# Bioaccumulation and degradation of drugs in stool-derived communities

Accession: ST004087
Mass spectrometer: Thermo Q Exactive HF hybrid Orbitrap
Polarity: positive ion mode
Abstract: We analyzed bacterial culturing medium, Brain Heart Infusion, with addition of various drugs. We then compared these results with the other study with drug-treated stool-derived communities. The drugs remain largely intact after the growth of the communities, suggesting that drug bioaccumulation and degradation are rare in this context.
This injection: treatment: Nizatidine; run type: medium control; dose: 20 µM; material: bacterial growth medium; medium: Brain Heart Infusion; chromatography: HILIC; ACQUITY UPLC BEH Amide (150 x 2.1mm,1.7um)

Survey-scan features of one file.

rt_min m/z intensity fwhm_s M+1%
2.64 289.187 5.7e5 2 -
2.64 848.929 5.6e5 2 125
2.64 382.245 5.4e5 2 -
2.64 228.098 5.0e5 4 -
2.64 145.097 4.5e5 4 -
2.64 525.303 4.3e5 2 -
2.64 294.101 4.1e5 4 -
2.64 556.310 4.0e5 4 -
2.64 356.193 3.7e5 3 -
2.65 276.156 4.6e6 5 -
2.65 79.022 3.8e6 10 -
2.65 436.217 1.9e6 6 -
2.65 447.228 1.2e6 3 -
2.65 239.150 1.0e6 3 -
2.65 341.182 9.8e5 2 -
2.65 171.076 9.2e5 3 -
2.65 74.927 8.7e5 3 -
2.65 368.230 8.7e5 4 -
2.65 466.207 7.7e5 3 -
2.65 241.082 7.4e5 2 -
2.65 507.213 6.4e5 2 -
2.65 535.251 5.9e5 2 -
2.65 465.202 5.9e5 3 -
2.65 474.256 5.0e5 12 -
2.65 74.928 4.9e5 2 -
2.65 517.262 4.9e5 1 -
2.65 355.161 4.6e5 3 -
2.65 246.156 4.6e5 2 -
2.65 201.087 4.2e5 2 -
2.65 123.055 4.2e5 12 -
2.65 168.585 4.0e5 2 -
2.65 220.131 3.8e5 5 -
2.65 237.090 3.9e6 2 -
2.65 337.679 2.6e6 3 36
2.65 347.156 2.2e6 2 -
2.65 504.246 2.1e6 3 34
2.65 282.142 1.9e6 4 -
2.65 84.081 1.7e6 4 -
2.65 194.165 1.1e6 2 -
2.65 198.074 1.1e6 2 -
2.65 259.129 1.0e6 4 -
2.65 433.193 9.6e5 1 -
2.65 104.582 9.1e5 3 -
2.65 147.077 8.7e5 4 -
2.65 519.315 6.8e5 2 -
2.65 340.198 6.5e5 2 -
2.65 400.198 6.0e5 2 -
2.65 65.039 5.8e5 3 -
2.65 65.040 4.6e5 3 -
2.65 107.061 4.3e5 2 -
2.65 513.340 4.2e5 2 -
2.65 557.275 4.2e5 2 -
2.65 352.151 4.0e5 6 -
2.66 440.251 4.6e6 2 25
2.66 239.103 4.1e6 4 12
2.66 130.086 3.4e6 3 -
2.66 112.076 2.6e6 2 -
2.66 158.081 2.0e6 2 -
2.66 528.266 1.9e6 2 27
2.66 391.231 1.7e6 2 -
2.66 130.050 1.6e6 7 -
2.66 559.321 1.4e6 1 -
2.66 216.098 9.6e5 3 -
2.66 403.219 8.8e5 9 -
2.66 254.186 8.8e5 2 -
2.66 445.230 8.0e5 4 -
2.66 300.167 8.0e5 2 -
2.66 350.174 6.9e5 1 -
2.66 805.421 6.7e5 1 -
2.66 114.066 6.3e5 5 -
2.66 318.130 6.2e5 2 -
2.66 177.089 5.9e5 1 -
2.66 265.059 5.9e5 2 -
2.66 687.404 4.9e5 1 -
2.66 159.077 4.4e5 1 -
2.66 310.669 3.9e5 4 -
2.66 331.198 4.2e6 3 16
2.66 619.328 2.6e6 4 33
2.66 133.074 2.0e6 2 -
2.66 264.102 1.9e6 2 -
2.66 350.138 1.4e6 2 -
2.66 812.453 6.2e5 2 -
2.66 603.336 5.8e5 2 -
2.66 277.159 5.4e5 5 -
2.66 110.060 5.4e5 4 -
2.66 421.229 5.0e5 3 -
2.66 143.118 3.6e5 3 -
2.66 61.783 3.6e5 4 -
2.66 293.161 3.5e5 5 -
2.66 220.118 3.5e5 2 -
2.67 359.265 4.8e6 3 22
2.67 198.087 4.4e6 2 -
2.67 343.198 2.5e6 12 -
2.67 374.138 1.2e6 2 -
2.67 488.272 1.0e6 3 -
2.67 275.124 9.9e5 2 -
2.67 164.092 8.3e5 4 -
2.67 342.214 8.3e5 3 -
2.67 131.082 6.9e5 2 -
2.67 475.252 6.8e5 2 -
2.67 254.111 6.4e5 2 -
2.67 464.215 5.9e5 3 -
2.67 852.497 5.8e5 2 -
2.67 249.134 5.8e5 4 -
2.67 773.431 5.7e5 2 -
2.67 129.055 5.3e5 3 -
2.67 69.812 4.0e5 2 -
2.68 527.247 3.9e6 2 20
2.68 373.281 3.9e6 4 21
2.68 281.113 3.2e6 2 15
2.68 279.101 2.7e6 2 -
2.68 157.061 2.1e6 2 -
2.68 366.164 1.9e6 2 -
2.68 458.261 1.8e6 3 -
2.68 465.282 1.7e6 3 29
2.68 230.114 1.6e6 2 -
2.68 401.203 1.6e6 3 -
2.68 310.167 1.3e6 4 -
2.68 325.149 1.1e6 2 -
2.68 266.187 1.1e6 2 -
2.68 314.171 9.3e5 3 -
2.68 433.230 9.2e5 3 -
2.68 531.278 8.0e5 4 -
2.68 195.113 7.9e5 2 -
2.68 407.265 7.5e5 3 -
2.68 423.235 6.6e5 2 -
2.68 687.357 6.5e5 2 -
2.68 388.208 6.2e5 5 -
2.68 86.044 6.1e5 3 -
2.68 549.229 5.9e5 2 -
2.68 500.272 5.0e5 6 -
2.68 255.145 4.4e5 2 -
2.68 769.409 4.2e5 2 -
2.68 86.046 4.1e5 2 -
2.68 562.254 2.6e6 2 28
2.68 233.150 2.2e6 3 -
2.68 277.140 2.1e6 4 -
2.68 546.277 1.8e6 2 -
2.68 262.129 1.5e6 5 -
2.68 388.136 1.4e6 2 -
2.68 333.141 1.3e6 1 -
2.68 133.061 1.3e6 3 -
2.68 527.282 1.1e6 4 -
2.68 499.289 9.1e5 2 -
2.68 412.183 9.1e5 2 -
2.68 589.320 8.6e5 2 -
2.68 767.358 8.1e5 2 -
2.68 340.149 7.9e5 6 -
2.68 242.114 6.8e5 2 -
2.68 459.245 6.6e5 2 -
2.68 266.160 6.2e5 2 -
2.68 308.128 5.8e5 4 -
2.68 458.309 5.4e5 10 -
2.68 370.209 4.9e5 3 -
2.68 598.320 4.9e5 4 -
2.68 485.272 4.9e5 6 -
2.68 245.097 4.6e5 5 -
2.68 591.336 4.4e5 4 -
2.68 61.537 4.2e5 3 -
2.68 543.314 4.0e5 6 -
2.68 174.088 4.0e5 4 -
2.69 437.203 4.8e6 3 23
2.69 497.272 4.3e6 3 26
2.69 528.231 2.8e6 2 22
2.69 423.198 2.7e6 3 19
2.69 268.127 1.7e6 2 -
2.69 280.202 1.7e6 2 -
2.69 271.129 1.6e6 2 -
2.69 382.245 9.7e5 2 -
2.69 857.425 7.0e5 2 -
2.69 508.239 6.7e5 4 -
2.69 491.283 6.5e5 3 -
2.69 519.254 5.5e5 2 -
2.69 61.536 5.4e5 2 -
2.69 316.177 4.8e5 2 -
2.69 524.247 3.9e5 2 -
2.69 660.356 3.9e5 3 -
2.70 290.171 4.1e6 2 16
2.70 375.188 2.0e6 3 26
2.70 118.061 1.5e6 2 -
2.70 374.203 1.4e6 2 -
2.70 530.295 1.0e6 2 -
2.70 363.151 1.0e6 2 -
2.70 276.138 9.8e5 2 -
2.70 472.240 9.4e5 6 -
2.70 565.262 7.9e5 3 -
2.70 199.108 7.4e5 4 -
2.70 212.103 6.6e5 7 -
2.70 460.241 6.5e5 5 -
2.70 418.230 6.1e5 4 -
2.70 425.251 6.1e5 3 -
2.70 339.165 5.9e5 4 -
2.70 385.209 5.6e5 4 -
2.70 367.198 4.8e5 4 -
2.70 337.200 4.7e5 2 -
2.70 397.220 4.1e5 2 -
2.70 459.186 3.6e5 2 -
2.70 83.061 2.4e6 2 -
2.70 67.290 7.9e5 3 -
2.70 462.257 6.9e5 2 -
